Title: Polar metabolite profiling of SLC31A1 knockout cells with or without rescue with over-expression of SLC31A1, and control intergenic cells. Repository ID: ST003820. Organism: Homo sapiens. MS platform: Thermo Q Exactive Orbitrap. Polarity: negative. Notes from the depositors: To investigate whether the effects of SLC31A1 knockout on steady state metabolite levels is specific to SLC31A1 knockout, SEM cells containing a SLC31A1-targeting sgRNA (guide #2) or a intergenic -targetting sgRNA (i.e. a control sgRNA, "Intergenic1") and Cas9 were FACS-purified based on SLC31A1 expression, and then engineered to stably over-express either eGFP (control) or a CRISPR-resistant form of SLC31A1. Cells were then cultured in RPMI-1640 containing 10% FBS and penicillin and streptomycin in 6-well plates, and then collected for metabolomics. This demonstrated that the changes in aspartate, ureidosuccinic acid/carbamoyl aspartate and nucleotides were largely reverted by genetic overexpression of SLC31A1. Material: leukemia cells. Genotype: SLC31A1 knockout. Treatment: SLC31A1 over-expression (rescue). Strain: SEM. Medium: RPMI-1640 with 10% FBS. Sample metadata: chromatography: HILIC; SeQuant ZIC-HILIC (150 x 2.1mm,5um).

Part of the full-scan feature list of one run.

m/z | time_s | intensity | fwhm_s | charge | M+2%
197.808 | 510 | 3.0e6 | 16 | - | -
313.023 | 510 | 2.9e6 | 8 | 1 | -
195.811 | 510 | 2.5e6 | 14 | - | -
192.988 | 510 | 1.3e6 | 8 | - | -
293.049 | 510 | 1.1e6 | 7 | - | -
134.988 | 510 | 1.0e6 | 13 | - | -
163.017 | 510 | 7.6e5 | 8 | - | -
323.059 | 510 | 5.6e5 | 8 | - | -
453.087 | 510 | 5.4e5 | 10 | - | -
185.969 | 510 | 5.3e5 | 8 | - | -
274.038 | 510 | 4.4e5 | 8 | - | -
391.001 | 510 | 4.4e5 | 5 | - | -
295.012 | 510 | 3.1e5 | 5 | - | -
279.068 | 511 | 2.2e6 | 5 | - | -
321.044 | 511 | 1.3e6 | 10 | - | -
341.018 | 512 | 2.1e6 | 12 | 1 | -
349.039 | 512 | 1.1e6 | 11 | - | -
278.072 | 512 | 6.7e5 | 6 | 1 | -
243.030 | 512 | 4.6e5 | 5 | - | -
279.175 | 512 | 3.9e5 | 6 | - | -
338.051 | 512 | 3.5e5 | 5 | - | -
244.987 | 512 | 2.6e5 | 6 | - | -
244.027 | 513 | 1.4e6 | 14 | - | -
351.055 | 513 | 7.6e5 | 12 | - | -
279.179 | 513 | 5.9e5 | 7 | - | -
422.080 | 513 | 5.6e5 | 7 | - | -
191.037 | 513 | 4.8e5 | 11 | - | -
291.034 | 513 | 4.7e5 | 6 | - | -
293.069 | 513 | 4.5e5 | 6 | - | -
279.028 | 513 | 4.0e5 | 8 | - | -
249.042 | 515 | 2.0e6 | 7 | - | -
247.027 | 515 | 1.8e6 | 6 | - | -
262.062 | 515 | 1.8e6 | 5 | - | -
135.038 | 515 | 1.3e6 | 13 | - | -
299.062 | 515 | 1.1e6 | 8 | - | -
163.017 | 515 | 1.0e6 | 10 | - | -
291.053 | 515 | 7.6e5 | 7 | - | -
369.013 | 515 | 7.4e5 | 11 | - | -
101.005 | 515 | 7.1e5 | 6 | - | -
394.009 | 515 | 6.6e5 | 9 | - | -
451.071 | 515 | 6.0e5 | 10 | - | -
76.763 | 515 | 5.0e5 | 11 | - | -
357.031 | 515 | 4.5e5 | 15 | - | -
450.075 | 515 | 4.2e5 | 6 | - | -
91.740 | 515 | 4.1e5 | 10 | - | -
229.959 | 515 | 4.0e5 | 16 | - | -
385.025 | 515 | 2.6e5 | 8 | - | -
294.052 | 516 | 1.2e6 | 6 | - | -
135.036 | 516 | 2.7e6 | 10 | - | -
203.037 | 516 | 2.3e6 | 8 | - | -
327.057 | 516 | 2.0e6 | 7 | - | -
307.067 | 516 | 1.9e6 | 6 | - | -
232.051 | 516 | 1.5e6 | 5 | - | -
261.042 | 516 | 1.4e6 | 6 | - | -
325.058 | 516 | 9.2e5 | 6 | - | -
365.053 | 516 | 6.9e5 | 10 | - | -
160.030 | 516 | 6.1e5 | 17 | - | -
248.046 | 516 | 5.8e5 | 5 | - | -
403.037 | 516 | 4.7e5 | 6 | - | -
292.887 | 516 | 4.6e5 | 6 | - | -
306.905 | 516 | 4.5e5 | 8 | - | -
350.053 | 516 | 3.5e5 | 5 | - | -
231.032 | 516 | 3.1e5 | 6 | - | -
382.031 | 517 | 1.7e6 | 5 | - | -
322.047 | 517 | 9.7e5 | 5 | - | -
412.041 | 517 | 4.4e5 | 6 | - | -
411.022 | 518 | 2.8e6 | 5 | 1 | -
161.026 | 518 | 2.7e6 | 13 | - | -
275.022 | 518 | 2.5e6 | 6 | 1 | -
381.011 | 518 | 1.4e6 | 5 | - | -
380.986 | 518 | 1.4e6 | 26 | 1 | -
334.058 | 518 | 1.2e6 | 8 | - | -
322.083 | 518 | 1.2e6 | 6 | - | -
410.026 | 518 | 1.2e6 | 5 | - | -
293.032 | 518 | 1.2e6 | 5 | - | -
240.003 | 518 | 1.2e6 | 8 | - | -
298.886 | 518 | 1.1e6 | 6 | - | -
362.986 | 518 | 1.1e6 | 5 | 1 | -
353.090 | 518 | 1.0e6 | 5 | - | -
169.025 | 518 | 9.7e5 | 8 | - | -
229.035 | 518 | 9.2e5 | 7 | - | -
413.037 | 518 | 8.8e5 | 7 | - | -
324.880 | 518 | 8.2e5 | 10 | - | -
461.005 | 518 | 7.7e5 | 5 | - | -
262.038 | 518 | 7.3e5 | 5 | - | -
277.944 | 518 | 7.3e5 | 8 | - | -
278.024 | 518 | 6.9e5 | 6 | - | -
322.880 | 518 | 6.8e5 | 8 | - | -
296.885 | 518 | 6.7e5 | 7 | - | -
320.882 | 518 | 6.7e5 | 8 | - | -
441.033 | 518 | 6.5e5 | 5 | - | -
380.015 | 518 | 6.3e5 | 5 | - | -
361.990 | 518 | 6.1e5 | 3 | - | -
294.885 | 518 | 5.8e5 | 6 | - | -
276.053 | 518 | 5.4e5 | 4 | - | -
270.798 | 518 | 5.4e5 | 5 | - | -
489.000 | 518 | 5.2e5 | 6 | - | -
364.069 | 518 | 5.1e5 | 5 | - | -
325.095 | 518 | 5.1e5 | 8 | - | -
194.997 | 518 | 4.7e5 | 6 | - | -
399.022 | 518 | 4.7e5 | 3 | - | -
277.056 | 518 | 4.7e5 | 8 | - | -
328.884 | 518 | 4.6e5 | 6 | - | -
353.054 | 518 | 4.6e5 | 6 | - | -
290.033 | 518 | 4.0e5 | 6 | - | -
336.073 | 518 | 3.6e5 | 5 | - | -
266.804 | 518 | 3.3e5 | 8 | - | -
352.093 | 518 | 3.3e5 | 3 | - | -
437.969 | 518 | 3.3e5 | 5 | - | -
373.070 | 518 | 3.3e5 | 8 | - | -
334.992 | 518 | 3.2e5 | 5 | - | -
242.067 | 518 | 3.2e5 | 6 | - | -
319.994 | 518 | 2.9e5 | 3 | - | -
488.003 | 518 | 2.9e5 | 6 | - | -
248.054 | 518 | 2.7e5 | 11 | - | -
292.036 | 518 | 2.6e5 | 5 | - | -
251.041 | 518 | 2.5e5 | 13 | - | -
362.054 | 519 | 1.3e6 | 6 | 1 | -
262.056 | 519 | 8.3e5 | 6 | - | -
283.011 | 519 | 5.5e5 | 7 | - | -
506.982 | 519 | 3.5e5 | 8 | - | -
420.956 | 519 | 3.1e5 | 8 | - | -
314.965 | 519 | 3.3e6 | 11 | 1 | -
189.021 | 519 | 2.8e6 | 11 | - | -
315.985 | 519 | 2.2e6 | 5 | - | -
268.018 | 519 | 2.1e6 | 8 | - | -
179.056 | 519 | 2.1e6 | 8 | - | -
343.980 | 519 | 1.8e6 | 6 | - | -
192.051 | 519 | 1.6e6 | 16 | - | -
194.906 | 519 | 1.5e6 | 18 | - | -
159.011 | 519 | 1.4e6 | 16 | - | -
346.991 | 519 | 1.3e6 | 5 | - | -
546.959 | 519 | 1.2e6 | 9 | - | -
326.881 | 519 | 1.1e6 | 8 | - | -
163.031 | 519 | 1.0e6 | 11 | - | -
200.020 | 519 | 9.8e5 | 8 | - | -
235.046 | 519 | 9.6e5 | 13 | - | -
313.969 | 519 | 9.4e5 | 11 | - | -
350.078 | 519 | 9.0e5 | 7 | - | -
283.987 | 519 | 8.9e5 | 8 | - | -
268.801 | 519 | 8.9e5 | 5 | - | -
561.970 | 519 | 8.8e5 | 10 | 1 | -
317.981 | 519 | 8.7e5 | 5 | - | -
199.036 | 519 | 8.7e5 | 6 | - | -
403.093 | 519 | 8.2e5 | 16 | 1 | -
274.026 | 519 | 7.9e5 | 5 | - | -
438.966 | 519 | 7.2e5 | 6 | 1 | -
360.988 | 519 | 7.1e5 | 5 | - | -
261.073 | 519 | 6.6e5 | 13 | - | -
102.020 | 519 | 6.6e5 | 14 | - | -
466.961 | 519 | 6.3e5 | 6 | - | -
325.881 | 519 | 6.1e5 | 8 | - | -
333.063 | 519 | 5.7e5 | 7 | - | -
322.014 | 519 | 5.4e5 | 5 | - | -
388.983 | 519 | 5.3e5 | 7 | - | -
150.887 | 519 | 5.2e5 | 6 | - | -
184.986 | 519 | 5.1e5 | 10 | - | -
119.035 | 519 | 5.1e5 | 21 | - | -
427.053 | 519 | 4.9e5 | 5 | - | -
294.179 | 519 | 4.9e5 | 5 | - | -
370.972 | 519 | 4.7e5 | 7 | - | -
439.016 | 519 | 4.5e5 | 8 | - | -
232.046 | 519 | 4.4e5 | 8 | - | -
426.057 | 519 | 4.3e5 | 3 | - | -
267.998 | 519 | 4.1e5 | 8 | - | -
342.978 | 519 | 4.0e5 | 8 | - | -
222.991 | 519 | 4.0e5 | 8 | - | -
318.978 | 519 | 3.6e5 | 6 | - | -
328.878 | 519 | 3.5e5 | 3 | - | -
333.046 | 519 | 3.3e5 | 8 | - | -
352.025 | 519 | 3.2e5 | 8 | - | -
359.993 | 519 | 3.2e5 | 3 | - | -
361.058 | 519 | 3.0e5 | 5 | - | -
140.046 | 519 | 3.0e5 | 8 | - | -
313.033 | 519 | 2.8e5 | 5 | - | -
387.987 | 519 | 2.7e5 | 5 | - | -
247.994 | 519 | 2.6e5 | 5 | - | -
369.976 | 519 | 2.5e5 | 6 | - | -
460.008 | 519 | 2.5e5 | 5 | - | -
362.994 | 521 | 1.9e6 | 19 | 1 | -
260.992 | 521 | 1.1e6 | 14 | - | -
625.950 | 521 | 1.0e6 | 6 | 1 | -
416.947 | 521 | 8.8e5 | 4 | - | -
323.882 | 521 | 5.6e5 | 11 | - | -
398.956 | 521 | 3.8e5 | 6 | - | -
409.006 | 521 | 3.4e5 | 6 | - | -
306.065 | 521 | 3.2e5 | 5 | - | -
160.025 | 521 | 3.3e6 | 18 | - | -
364.991 | 521 | 2.2e6 | 21 | 1 | -
290.088 | 521 | 2.1e6 | 11 | 1 | -
193.035 | 521 | 2.1e6 | 13 | - | -
217.083 | 521 | 1.6e6 | 13 | - | -
187.036 | 521 | 9.6e5 | 8 | - | -
196.028 | 521 | 9.6e5 | 10 | - | -
217.036 | 521 | 9.5e5 | 10 | - | -
276.987 | 521 | 8.9e5 | 19 | - | -
791.940 | 521 | 8.7e5 | 8 | - | -
321.063 | 521 | 8.7e5 | 8 | - | -
189.052 | 521 | 8.5e5 | 13 | - | -
153.869 | 521 | 8.3e5 | 22 | - | -
156.030 | 521 | 7.9e5 | 14 | - | -
285.956 | 521 | 7.8e5 | 7 | - | -
792.934 | 521 | 7.7e5 | 8 | - | -
188.025 | 521 | 7.5e5 | 10 | - | -
171.041 | 521 | 7.4e5 | 13 | - | -
219.051 | 521 | 7.2e5 | 8 | - | -
422.953 | 521 | 7.1e5 | 8 | - | -
187.072 | 521 | 6.6e5 | 13 | - | -
166.018 | 521 | 6.5e5 | 18 | - | -
216.051 | 521 | 6.1e5 | 14 | - | -
168.836 | 521 | 5.8e5 | 8 | - | -
358.972 | 521 | 5.4e5 | 10 | - | -
311.006 | 521 | 5.3e5 | 7 | - | -
247.046 | 521 | 4.2e5 | 22 | - | -
309.916 | 521 | 4.0e5 | 8 | - | -
245.030 | 521 | 4.0e5 | 20 | - | -
428.932 | 521 | 3.9e5 | 6 | - | -
192.981 | 521 | 3.4e5 | 10 | - | -
233.078 | 521 | 3.3e5 | 6 | - | -
299.966 | 521 | 3.2e5 | 6 | - | -
310.009 | 521 | 3.1e5 | 6 | - | -
454.052 | 521 | 2.9e5 | 5 | - | -
378.085 | 521 | 2.8e5 | 6 | - | -
357.976 | 521 | 2.8e5 | 8 | - | -
320.092 | 521 | 2.7e5 | 6 | - | -
285.046 | 521 | 2.7e5 | 7 | - | -
448.950 | 521 | 2.6e5 | 8 | - | -
229.083 | 521 | 2.6e5 | 5 | - | -
291.084 | 521 | 2.6e5 | 5 | - | -
436.950 | 521 | 2.6e5 | 6 | - | -
326.065 | 522 | 1.4e6 | 8 | - | -
283.959 | 522 | 1.0e6 | 7 | - | -
287.935 | 522 | 3.4e5 | 8 | - | -
287.953 | 522 | 2.5e5 | 3 | - | -
128.892 | 523 | 3.4e6 | 13 | 1 | 105
330.919 | 523 | 3.1e6 | 15 | 1 | 50
88.004 | 523 | 2.6e6 | 14 | - | -
276.932 | 523 | 1.5e6 | 14 | - | -
185.987 | 523 | 1.3e6 | 21 | - | -
294.009 | 523 | 1.2e6 | 8 | - | -
132.030 | 523 | 8.1e5 | 14 | - | -
180.859 | 523 | 6.4e5 | 16 | - | -
100.040 | 523 | 5.7e5 | 13 | - | -
173.057 | 523 | 5.7e5 | 13 | - | -
155.866 | 523 | 5.5e5 | 10 | - | -
285.009 | 523 | 4.7e5 | 10 | - | -
120.977 | 523 | 4.6e5 | 13 | - | -
237.987 | 523 | 4.5e5 | 12 | - | -
293.013 | 523 | 4.2e5 | 5 | - | -
346.973 | 523 | 3.7e5 | 8 | - | -
455.048 | 523 | 3.5e5 | 6 | - | -
371.987 | 523 | 3.4e5 | 6 | - | -
214.997 | 523 | 3.2e5 | 8 | - | -
266.014 | 523 | 2.7e5 | 8 | - | -
418.940 | 523 | 2.6e5 | 8 | - | -
271.023 | 523 | 2.5e5 | 8 | - | -
283.030 | 524 | 2.9e6 | 14 | 1 | -
252.942 | 524 | 2.8e6 | 14 | - | -
88.040 | 524 | 2.6e6 | 16 | - | -
258.921 | 524 | 2.1e6 | 14 | - | -
336.899 | 524 | 1.6e6 | 13 | - | -
253.056 | 524 | 1.5e6 | 13 | - | -
132.886 | 524 | 1.3e6 | 14 | - | -
318.010 | 524 | 1.1e6 | 14 | - | -
206.067 | 524 | 9.8e5 | 16 | - | -
235.057 | 524 | 8.6e5 | 10 | - | -
282.033 | 524 | 7.1e5 | 13 | - | -
246.057 | 524 | 5.6e5 | 18 | - | -
280.995 | 524 | 5.1e5 | 10 | - | -
219.062 | 524 | 5.0e5 | 10 | - | -
380.906 | 524 | 4.4e5 | 8 | - | -
260.918 | 524 | 4.1e5 | 5 | - | -
194.059 | 524 | 3.5e5 | 10 | - | -
279.999 | 524 | 3.3e5 | 10 | - | -
428.965 | 524 | 3.2e5 | 10 | - | -
231.972 | 524 | 2.7e5 | 8 | - | -
316.962 | 524 | 2.6e5 | 8 | - | -
99.926 | 526 | 1.0e6 | 19 | - | -
329.923 | 526 | 8.9e5 | 13 | - | -
236.928 | 526 | 5.6e5 | 12 | - | -
178.036 | 526 | 4.6e5 | 6 | - | -
177.860 | 526 | 4.4e5 | 13 | - | -
275.935 | 526 | 4.3e5 | 10 | - | -
242.961 | 526 | 3.4e5 | 12 | - | -
356.916 | 526 | 3.3e5 | 11 | - | -
338.895 | 526 | 2.7e5 | 5 | - | -
270.976 | 526 | 2.6e5 | 5 | - | -
286.003 | 527 | 3.4e5 | 11 | - | -
416.978 | 527 | 2.7e5 | 10 | - | -
204.051 | 527 | 1.9e6 | 14 | - | -
364.889 | 527 | 1.8e6 | 10 | 1 | 43
361.007 | 527 | 1.7e6 | 14 | 1 | -
234.931 | 527 | 1.5e6 | 11 | - | -
287.912 | 527 | 1.3e6 | 13 | - | -
134.046 | 527 | 1.2e6 | 13 | - | -
321.004 | 527 | 1.2e6 | 10 | - | -
254.939 | 527 | 1.2e6 | 13 | - | -
311.912 | 527 | 1.2e6 | 13 | - | -
251.945 | 527 | 9.4e5 | 11 | - | -
354.877 | 527 | 8.8e5 | 10 | - | -
348.877 | 527 | 7.7e5 | 10 | - | -
346.879 | 527 | 7.6e5 | 9 | - | -
351.877 | 527 | 6.8e5 | 10 | - | -
253.942 | 527 | 6.0e5 | 11 | - | -
257.925 | 527 | 5.8e5 | 13 | - | -
131.024 | 527 | 5.5e5 | 11 | - | -
352.875 | 527 | 5.3e5 | 11 | - | -
200.951 | 527 | 5.2e5 | 10 | - | -
203.067 | 527 | 5.0e5 | 6 | - | -
353.877 | 527 | 5.0e5 | 6 | - | -
118.015 | 527 | 4.9e5 | 16 | - | -
335.016 | 527 | 4.7e5 | 14 | - | -
337.899 | 527 | 4.6e5 | 11 | - | -
235.931 | 527 | 4.3e5 | 5 | - | -
335.902 | 527 | 4.3e5 | 12 | - | -
259.921 | 527 | 4.2e5 | 11 | - | -
226.039 | 527 | 4.1e5 | 8 | - | -
290.906 | 527 | 4.1e5 | 10 | - | -
108.902 | 527 | 3.5e5 | 11 | - | -
277.931 | 527 | 3.0e5 | 11 | - | -
310.902 | 529 | 1.4e6 | 8 | 1 | 20
263.041 | 529 | 7.8e5 | 13 | - | -
438.985 | 529 | 3.7e5 | 5 | - | -
269.901 | 529 | 3.3e5 | 6 | - | -
412.073 | 529 | 2.9e5 | 8 | - | -
209.934 | 529 | 3.4e6 | 14 | - | -
130.051 | 529 | 3.2e6 | 5 | - | -
197.958 | 529 | 2.2e6 | 14 | - | -
268.901 | 529 | 2.2e6 | 10 | - | -
294.993 | 529 | 1.8e6 | 10 | - | -
143.010 | 529 | 1.5e6 | 10 | - | -
372.971 | 529 | 1.5e6 | 9 | 1 | -
162.041 | 529 | 1.4e6 | 18 | - | -
233.924 | 529 | 1.3e6 | 10 | - | -
154.947 | 529 | 1.3e6 | 13 | - | -
270.898 | 529 | 9.8e5 | 10 | - | -
96.922 | 529 | 9.7e5 | 16 | - | -
183.013 | 529 | 9.3e5 | 21 | - | -
199.954 | 529 | 9.2e5 | 14 | - | -
174.041 | 529 | 8.7e5 | 11 | - | -
390.982 | 529 | 8.4e5 | 12 | - | -
72.943 | 529 | 7.9e5 | 13 | - | -
292.892 | 529 | 7.7e5 | 9 | - | -
289.909 | 529 | 7.6e5 | 8 | - | -
212.928 | 529 | 7.2e5 | 11 | - | -
390.037 | 529 | 7.0e5 | 7 | - | -
114.020 | 529 | 6.5e5 | 13 | - | -
370.869 | 529 | 6.1e5 | 7 | - | -
160.062 | 529 | 6.1e5 | 11 | - | -
99.020 | 529 | 5.9e5 | 8 | - | -
170.046 | 529 | 5.7e5 | 8 | - | -
198.017 | 529 | 5.6e5 | 13 | - | -
293.997 | 529 | 5.4e5 | 10 | - | -
250.057 | 529 | 5.3e5 | 19 | - | -
350.875 | 529 | 5.1e5 | 11 | - | -
371.975 | 529 | 4.6e5 | 7 | - | -
442.867 | 529 | 4.5e5 | 5 | - | -
233.934 | 529 | 4.1e5 | 11 | - | -
450.949 | 529 | 3.8e5 | 6 | - | -
264.072 | 529 | 3.7e5 | 10 | - | -
178.859 | 529 | 3.7e5 | 13 | - | -
244.046 | 529 | 3.6e5 | 11 | - | -
275.054 | 529 | 3.5e5 | 8 | - | -
364.042 | 529 | 3.4e5 | 14 | - | -
302.928 | 529 | 3.4e5 | 11 | - | -
387.993 | 529 | 2.6e5 | 5 | - | -
422.004 | 529 | 2.6e5 | 8 | - | -
339.000 | 529 | 2.6e5 | 8 | - | -
494.956 | 529 | 2.6e5 | 10 | - | -
298.970 | 529 | 2.5e5 | 13 | - | -
360.011 | 530 | 4.6e5 | 14 | - | -
396.865 | 530 | 3.3e5 | 10 | - | -
365.008 | 530 | 2.6e5 | 14 | - | -
166.835 | 531 | 2.4e6 | 13 | - | -
251.004 | 531 | 2.1e6 | 10 | - | -
391.033 | 531 | 1.9e6 | 8 | 1 | -
220.046 | 531 | 1.6e6 | 7 | - | -
130.062 | 531 | 1.4e6 | 8 | - | -
211.931 | 531 | 1.3e6 | 13 | - | -
146.046 | 531 | 1.0e6 | 10 | - | -
168.832 | 531 | 9.9e5 | 13 | - | -
168.024 | 531 | 9.1e5 | 8 | - | -
234.922 | 531 | 9.0e5 | 10 | - | -
183.006 | 531 | 8.9e5 | 22 | - | -
223.046 | 531 | 8.5e5 | 11 | - | -
111.009 | 531 | 8.5e5 | 11 | - | -
318.064 | 531 | 8.1e5 | 5 | 1 | -
74.025 | 531 | 7.7e5 | 6 | - | -
162.070 | 531 | 7.4e5 | 6 | - | -
304.068 | 531 | 7.2e5 | 11 | - | -
378.073 | 531 | 7.2e5 | 10 | - | -
70.946 | 531 | 6.6e5 | 10 | - | -
241.029 | 531 | 6.3e5 | 7 | - | -
310.971 | 531 | 6.2e5 | 6 | - | -
172.830 | 531 | 5.8e5 | 6 | - | -
305.051 | 531 | 5.7e5 | 8 | - | -
138.002 | 531 | 5.6e5 | 16 | - | -
288.053 | 531 | 5.6e5 | 6 | - | -
303.036 | 531 | 5.6e5 | 16 | - | -
176.056 | 531 | 5.3e5 | 8 | - | -
